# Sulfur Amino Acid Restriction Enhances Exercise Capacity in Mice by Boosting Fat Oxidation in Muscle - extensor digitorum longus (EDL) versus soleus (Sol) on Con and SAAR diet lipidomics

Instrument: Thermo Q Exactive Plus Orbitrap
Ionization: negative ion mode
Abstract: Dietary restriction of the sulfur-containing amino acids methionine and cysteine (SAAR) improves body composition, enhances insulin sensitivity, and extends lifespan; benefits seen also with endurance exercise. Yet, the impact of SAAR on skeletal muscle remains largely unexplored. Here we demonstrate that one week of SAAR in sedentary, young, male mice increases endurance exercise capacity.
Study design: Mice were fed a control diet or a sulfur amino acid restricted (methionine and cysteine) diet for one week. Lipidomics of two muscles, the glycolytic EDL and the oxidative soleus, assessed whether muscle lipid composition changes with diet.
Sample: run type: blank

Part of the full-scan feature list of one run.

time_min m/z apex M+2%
15.66 807.611 2.6e4 -
15.66 544.213 2.5e4 -
15.68 708.627 4.2e4 -
15.68 286.036 2.7e4 -
15.68 257.176 2.6e4 -
15.68 394.175 2.4e4 -
15.68 998.769 2.3e4 -
15.70 724.341 4.8e4 -
15.70 297.135 2.5e4 -
15.70 686.569 2.4e4 -
15.70 201.077 2.4e4 -
15.73 255.104 3.0e4 -
15.73 956.848 2.5e4 -
15.75 463.377 3.1e4 -
15.75 256.913 2.3e4 -
15.78 973.811 5.4e4 -
15.78 703.513 3.1e4 -
15.78 489.191 2.9e4 -
15.78 822.440 2.6e4 -
15.78 259.082 2.6e4 -
15.78 211.063 2.4e4 -
15.78 302.928 2.3e4 -
15.80 706.681 4.1e4 -
15.80 419.240 4.1e4 -
15.80 411.348 2.5e4 -
15.82 709.563 3.3e4 -
15.82 239.060 3.3e4 -
15.82 647.573 2.3e4 -
15.85 283.418 3.7e4 -
15.85 255.364 3.5e4 -
15.85 666.963 3.1e4 -
15.85 277.181 2.9e4 -
15.85 403.197 2.8e4 -
15.85 736.222 2.7e4 -
15.85 341.966 2.5e4 -
15.87 825.583 5.6e4 -
15.87 625.506 5.2e4 -
15.87 290.969 4.0e4 -
15.87 934.565 3.6e4 -
15.87 240.871 3.0e4 -
